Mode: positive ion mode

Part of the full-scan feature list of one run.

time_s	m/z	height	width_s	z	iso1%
185	484.245	1.1e4	2	2	47
185	459.174	9.0e3	2	-	-
185	536.248	8.9e3	2	3	91
185	479.159	7.3e3	2	-	-
185	556.989	3.6e4	2	3	90
185	491.258	2.7e4	2	3	64
185	736.381	9.1e3	2	2	104
185	427.730	8.8e3	3	-	-
185	427.482	8.7e3	2	2	45
185	569.639	7.8e3	2	3	83
185	834.977	7.4e3	2	-	-
185	503.907	6.7e3	2	3	98
185	652.409	3.0e4	2	1	30
185	657.366	1.7e4	2	-	-
186	411.172	2.5e4	2	1	20
186	539.299	1.5e4	2	3	84
186	459.750	9.1e3	2	2	53
186	442.755	8.9e3	2	2	59
186	443.005	7.2e3	3	-	-
186	590.818	2.0e4	2	2	60
186	443.011	6.5e3	2	-	-
187	497.211	2.0e4	2	3	84
187	243.206	1.5e4	2	-	-
187	651.325	5.6e3	3	3	87
187	451.218	1.6e4	2	-	-
187	556.328	5.7e3	2	-	-
187	326.826	4.4e4	2	3	50
187	489.733	3.3e4	2	2	55
187	940.511	2.3e4	2	1	50
187	680.359	2.2e4	2	1	31
187	470.979	1.9e4	2	-	-
187	422.548	9.9e3	2	3	57
187	633.320	6.7e3	2	2	54
187	962.487	5.8e3	2	1	55
187	506.513	5.7e3	3	-	-
187	461.755	5.4e3	2	2	52
187	556.653	5.3e3	2	-	-
188	655.887	1.4e4	2	2	64
188	481.749	8.2e3	2	2	89
188	614.348	7.7e3	2	2	47
188	513.812	6.8e3	2	2	50
189	273.166	1.4e4	3	-	-
189	348.724	6.0e3	2	-	-
189	696.431	1.6e4	2	-	-
189	713.683	7.6e3	2	3	124
189	464.018	7.4e3	2	2	65
189	260.185	1.4e4	2	1	16
189	724.341	6.0e3	1	2	58
190	239.088	2.5e4	3	1	11
190	229.139	1.3e4	6	-	-
190	572.833	1.0e4	2	2	70
190	217.104	7.7e3	3	-	-
190	358.711	9.1e3	2	-	-
190	394.196	8.5e3	2	-	-
190	204.105	2.3e4	2	1	10
191	241.105	4.1e4	2	1	10
191	97.992	3.8e4	60	-	-
191	464.285	8.4e3	2	2	44
191	569.273	6.8e3	3	1	29
191	477.305	1.0e4	3	2	51
191	740.461	1.7e4	2	1	30
191	745.416	1.0e4	2	-	-
191	370.737	8.4e3	2	-	-
191	272.933	7.1e3	6	-	-
192	286.227	3.0e4	2	-	-
192	458.207	5.8e3	2	-	-
193	430.242	1.4e4	2	-	-
193	503.789	1.2e4	2	-	-
193	503.538	1.2e4	2	2	63
193	165.046	6.0e3	86	-	-
193	123.040	1.1e4	135	-	-
193	236.999	5.4e3	26	-	-
194	184.002	1.1e4	127	-	-
194	618.681	6.9e3	2	3	96
194	784.486	1.4e4	2	-	-
194	789.447	8.3e3	2	1	38
194	403.739	6.0e3	2	2	46
194	431.707	1.4e4	2	2	55
194	560.974	1.3e4	2	3	106
194	426.169	1.0e4	3	1	34
194	401.263	8.1e3	2	2	42
195	156.040	9.4e3	129	-	-
195	392.751	7.6e3	2	2	53
195	645.593	1.5e4	2	-	-
195	645.343	1.1e4	2	2	96
195	272.936	7.8e3	2	-	-
195	726.732	5.7e3	2	3	135
195	860.116	5.5e3	2	3	145
195	626.836	5.4e3	2	2	51
195	545.555	1.1e4	2	-	-
195	545.306	8.5e3	2	2	66
195	860.464	7.1e3	2	3	94
196	633.338	1.1e4	3	2	62
196	427.880	1.1e4	2	-	-
196	641.320	8.5e3	2	2	76
196	622.347	2.5e4	2	2	59
196	601.219	7.0e3	2	-	-
196	423.274	1.4e4	2	2	47
196	828.514	1.3e4	2	-	-
196	414.762	1.1e4	2	2	47
196	425.751	9.0e3	2	-	-
196	833.465	7.7e3	2	-	-
196	567.294	7.4e3	2	2	62
197	149.044	5.4e3	3	-	-
197	203.063	9.8e3	4	-	-
197	631.336	7.5e3	2	-	-
198	641.810	6.3e3	3	2	77
198	299.108	3.3e4	2	1	13
198	471.941	5.5e3	2	3	91
198	406.653	7.8e3	2	-	-
199	445.286	1.9e4	2	2	45
199	872.537	1.2e4	2	1	38
199	666.854	9.9e3	2	2	73
199	285.131	2.3e4	2	-	-
199	436.773	1.2e4	2	2	39
199	447.763	1.1e4	2	2	46
200	769.152	4.4e4	3	-	-
200	185.114	3.0e4	2	1	8
200	845.963	2.8e4	4	-	-
200	857.465	9.3e3	4	-	-
200	857.571	8.7e3	3	-	-
200	247.086	7.8e3	3	-	-
200	769.336	3.5e4	2	-	-
200	846.069	2.8e4	4	-	-
200	705.474	1.9e4	4	-	-
200	846.271	1.7e4	4	-	-
200	939.961	1.6e4	4	-	-
200	939.846	1.5e4	3	-	-
200	769.522	1.5e4	2	-	-
200	830.505	1.2e4	2	-	-
200	591.644	1.2e4	2	3	97
200	766.701	1.1e4	2	-	-
200	939.738	1.1e4	2	-	-
200	940.181	1.0e4	6	-	-
200	712.015	9.8e3	2	-	-
200	714.811	8.4e3	3	-	-
200	830.674	8.2e3	3	-	-
200	769.705	6.8e3	2	-	-
200	952.523	6.2e3	4	-	-
200	705.310	3.6e4	4	-	-
200	779.616	1.0e4	3	-	-
200	712.153	8.0e3	3	-	-
200	247.083	6.2e3	2	-	-
200	689.018	6.0e3	2	3	110
200	906.100	5.8e3	5	-	-
201	664.610	6.0e3	4	-	-
201	467.302	2.4e4	2	2	46
201	469.777	1.5e4	2	2	42
201	916.569	9.0e3	1	-	-
201	746.528	6.7e3	2	-	-
201	672.346	6.1e3	2	2	57
201	240.150	2.1e4	2	1	15
201	458.789	1.1e4	2	2	43
201	516.545	7.6e3	2	-	-
201	895.621	7.4e3	2	-	-
201	895.819	6.8e3	2	-	-
201	896.021	5.9e3	2	-	-
201	714.894	5.4e3	2	-	-
201	370.506	1.3e4	2	3	58
201	651.134	8.9e3	3	-	-
201	555.254	7.9e3	2	2	59
201	940.294	6.6e3	5	-	-
201	746.356	5.7e3	2	3	110
202	940.072	1.5e4	4	-	-
202	563.767	8.0e3	2	2	73
202	562.634	6.6e3	2	3	77
202	690.617	6.6e3	2	3	91
202	703.264	5.7e3	2	-	-
202	527.700	5.4e3	2	2	85
202	942.393	9.8e3	2	2	80
203	489.313	3.1e4	2	2	45
203	491.793	1.4e4	2	2	48
203	480.800	1.1e4	2	2	39
203	965.545	6.0e3	1	-	-
204	881.448	9.1e3	4	-	-
204	830.455	8.4e3	3	-	-
204	754.969	7.7e3	4	-	-
204	830.664	7.5e3	4	-	-
204	922.508	5.3e3	5	-	-
204	411.192	5.7e4	2	1	17
204	426.672	5.0e4	1	-	-
204	933.059	2.5e4	4	-	-
204	427.666	2.0e4	1	-	-
204	463.143	1.9e4	3	1	17
204	126.127	1.6e4	2	-	-
204	447.385	1.5e4	2	-	-
204	526.128	8.2e3	2	-	-
204	830.352	8.0e3	4	-	-
204	511.137	7.1e3	2	-	-
204	451.167	5.9e3	3	-	-
204	991.439	2.7e4	5	-	-
204	377.182	1.9e4	2	1	18
204	881.226	1.8e4	3	-	-
204	881.337	1.4e4	3	-	-
204	933.296	1.2e4	3	-	-
204	855.376	1.2e4	2	1	52
204	922.391	5.4e3	4	-	-
205	933.179	1.9e4	2	-	-
205	991.563	1.3e4	5	-	-
205	584.352	6.5e3	2	3	101
205	231.907	5.7e3	19	-	-
205	511.329	3.5e4	2	2	46
205	513.803	1.7e4	2	2	45
205	502.815	8.2e3	2	2	50
205	388.193	8.0e3	2	-	-
205	654.342	6.2e3	2	-	-
205	654.141	6.2e3	2	-	-
206	203.063	1.3e4	2	1	14
206	842.396	1.1e4	2	-	-
206	842.598	1.2e4	2	-	-
206	842.799	1.1e4	2	-	-
206	842.998	7.1e3	2	-	-
206	805.390	6.2e3	2	-	-
207	533.341	3.9e4	2	2	50
207	411.380	2.2e4	1	-	-
207	535.816	1.8e4	2	2	54
207	397.175	1.1e4	2	-	-
207	363.168	1.0e4	2	-	-
207	415.168	6.1e3	2	-	-
207	615.902	6.6e3	2	-	-
207	615.698	5.5e3	2	-	-
208	555.353	3.8e4	2	2	55
208	573.278	1.3e4	2	2	54
208	592.252	8.2e3	2	2	60
208	546.839	8.0e3	2	2	59
208	272.933	7.3e3	15	-	-
208	775.646	5.5e3	2	-	-
209	557.830	1.9e4	2	2	56
209	395.168	8.5e3	3	-	-
209	304.247	9.2e3	2	-	-
209	723.801	6.2e3	3	-	-
210	577.367	3.9e4	2	2	52
210	579.843	1.7e4	2	1	19
210	331.208	8.6e3	4	-	-
210	568.852	7.1e3	2	2	63
211	231.907	5.8e3	12	-	-
212	599.379	3.6e4	2	2	53
212	601.856	1.4e4	2	1	20
212	520.250	6.6e3	2	2	55
212	590.866	5.9e3	1	2	63
213	171.150	3.7e4	2	1	9
213	712.046	3.2e4	2	3	130
213	621.390	2.8e4	2	2	61
213	678.770	1.5e4	2	-	-
213	623.870	1.3e4	2	2	51
214	678.574	1.5e4	2	-	-
214	847.960	1.2e4	3	2	61
214	678.971	1.0e4	2	-	-
214	848.209	1.0e4	2	-	-
214	678.373	8.1e3	2	-	-
214	847.712	5.8e3	2	1	72
214	648.766	1.1e4	2	2	65
214	594.541	8.0e3	3	-	-
214	594.288	6.4e3	2	2	83
214	643.406	2.5e4	2	2	60
214	779.396	1.9e4	3	3	144
215	645.880	1.0e4	2	2	63
215	429.274	5.9e3	2	-	-
216	640.977	7.6e3	2	3	133
216	714.852	5.3e4	2	2	81
216	613.345	4.3e4	2	2	61
216	665.420	2.1e4	2	2	62
216	725.842	1.6e4	2	2	82
216	733.826	1.3e4	2	2	69
216	489.556	1.3e4	2	-	-
216	471.579	1.0e4	2	3	89
216	667.892	9.5e3	2	2	59
216	736.834	8.4e3	2	-	-
216	449.626	7.8e3	2	3	72
216	451.275	6.8e3	2	3	55
216	443.949	6.0e3	2	3	71
216	563.805	5.4e3	3	-	-
216	717.858	9.1e3	2	2	94
216	998.498	8.6e3	3	-	-
216	832.084	6.1e3	3	3	98
216	998.697	5.3e3	3	-	-
217	118.065	9.1e3	88	-	-
217	607.553	7.4e3	2	2	39
217	633.844	5.6e3	2	2	80
217	831.921	5.4e3	2	3	115
217	430.327	6.7e3	2	-	-
217	687.432	1.8e4	2	2	69
217	149.060	1.6e4	2	-	-
217	464.300	1.1e4	2	-	-
217	465.951	8.3e3	2	3	70
217	689.907	8.0e3	2	2	72
217	458.623	7.9e3	2	3	63
218	647.076	4.0e4	2	-	-
218	656.060	1.5e4	2	2	48
218	525.052	1.2e4	2	-	-
218	655.809	9.9e3	2	2	122
218	525.255	7.8e3	2	-	-
218	524.852	7.5e3	3	-	-
218	861.424	2.5e4	2	3	150
218	525.249	8.0e3	2	-	-
218	312.152	5.8e3	2	-	-
218	473.302	7.2e3	2	-	-
218	473.631	6.0e3	2	-	-
219	709.443	1.8e4	2	2	65
219	478.975	1.3e4	2	3	76
219	480.624	1.1e4	2	3	67
219	272.933	7.8e3	5	-	-
219	711.919	7.1e3	1	2	82
219	703.572	9.5e3	21	-	-
219	371.264	6.1e3	22	1	26
219	731.456	1.5e4	2	2	68
219	487.972	7.6e3	2	3	76
219	733.931	5.9e3	2	2	79
220	493.651	1.7e4	2	3	71
220	495.302	1.2e4	2	3	77
220	112.978	1.4e4	103	-	-
221	508.327	2.0e4	2	3	71
221	509.979	1.4e4	2	3	73
221	753.468	1.3e4	2	2	71
221	884.478	6.4e3	2	-	-
221	755.947	6.2e3	2	2	69
221	737.234	5.3e3	2	3	92
221	502.650	8.1e3	2	3	71
221	239.966	7.0e3	97	-	-
221	884.678	6.5e3	2	-	-
221	737.039	6.0e3	2	-	-
222	523.001	2.1e4	2	3	82
222	524.651	1.5e4	2	3	72
222	775.483	1.2e4	1	2	73
222	517.327	7.3e3	2	3	96
222	231.907	6.1e3	22	-	-
222	777.958	5.6e3	2	2	69
223	537.678	2.5e4	2	3	75
223	539.327	1.7e4	2	3	71
223	797.499	1.0e4	2	2	86
223	532.002	6.4e3	2	3	90
223	272.933	7.5e3	3	-	-
224	552.353	2.5e4	2	3	83
224	554.003	1.6e4	2	3	85
224	819.505	9.4e3	2	2	74
224	255.945	1.2e4	59	-	-
224	546.681	5.7e3	2	3	94
225	567.029	2.6e4	2	3	86
225	568.678	1.8e4	2	3	80
225	841.524	9.1e3	2	2	78
225	561.354	6.4e3	2	3	90
225	570.333	5.8e3	1	-	-
225	740.032	6.6e3	3	3	136
226	81.521	1.1e4	98	-	-
226	863.535	8.1e3	3	2	81
226	232.927	6.1e3	54	-	-
226	581.703	2.6e4	2	3	86
226	583.354	1.6e4	3	3	91
226	576.028	5.7e3	2	3	89
226	914.297	2.4e4	3	-	-
226	761.753	2.0e4	3	3	135
226	913.688	8.9e3	2	-	-
226	768.572	7.5e3	2	-	-
226	921.884	5.5e3	2	-	-
226	921.680	5.4e3	3	-	-
227	761.913	3.3e4	2	-	-
227	914.093	2.8e4	3	1	9
227	914.289	2.5e4	3	-	-
227	913.891	2.3e4	2	1	20
227	914.496	1.8e4	2	-	-
227	761.581	1.4e4	3	1	48
227	914.691	9.5e3	2	-	-
227	768.067	5.5e3	2	3	136
227	596.378	2.3e4	2	3	87
227	598.030	1.6e4	2	3	82
227	885.548	6.9e3	2	2	90
227	272.933	7.1e3	4	-	-
228	385.146	2.2e4	2	1	17
228	272.936	7.4e3	5	-	-
228	907.570	6.6e3	2	2	92
228	142.976	2.9e4	103	-	-
228	611.055	2.3e4	2	3	89
228	612.706	1.6e4	2	3	79
228	461.148	6.8e3	2	-	-
229	625.730	1.9e4	2	3	100
229	627.379	1.3e4	2	3	96
229	929.572	6.4e3	2	2	85
229	398.762	6.4e3	24	-	-
230	414.336	2.3e4	2	1	25
230	640.405	1.8e4	2	3	95
230	642.056	1.1e4	2	3	104
230	486.048	8.1e3	2	2	45
230	486.301	6.6e3	2	-	-
230	485.063	6.0e3	2	-	-
230	484.813	5.8e3	2	-	-
230	951.583	5.8e3	2	2	93
230	279.092	8.4e3	15	-	-
230	676.797	8.3e3	2	2	64
230	656.732	1.1e4	2	3	100
230	497.058	9.3e3	2	2	50
230	497.308	8.6e3	2	-	-
230	496.071	7.4e3	2	-	-
230	973.596	5.8e3	2	1	50
230	130.966	2.2e4	129	-	-
230	758.567	1.8e4	24	-	-
230	655.081	1.6e4	2	3	101
230	495.821	8.0e3	2	2	49
231	669.757	1.6e4	2	3	98
231	197.173	1.2e4	33	-	-
231	506.825	9.4e3	2	2	60
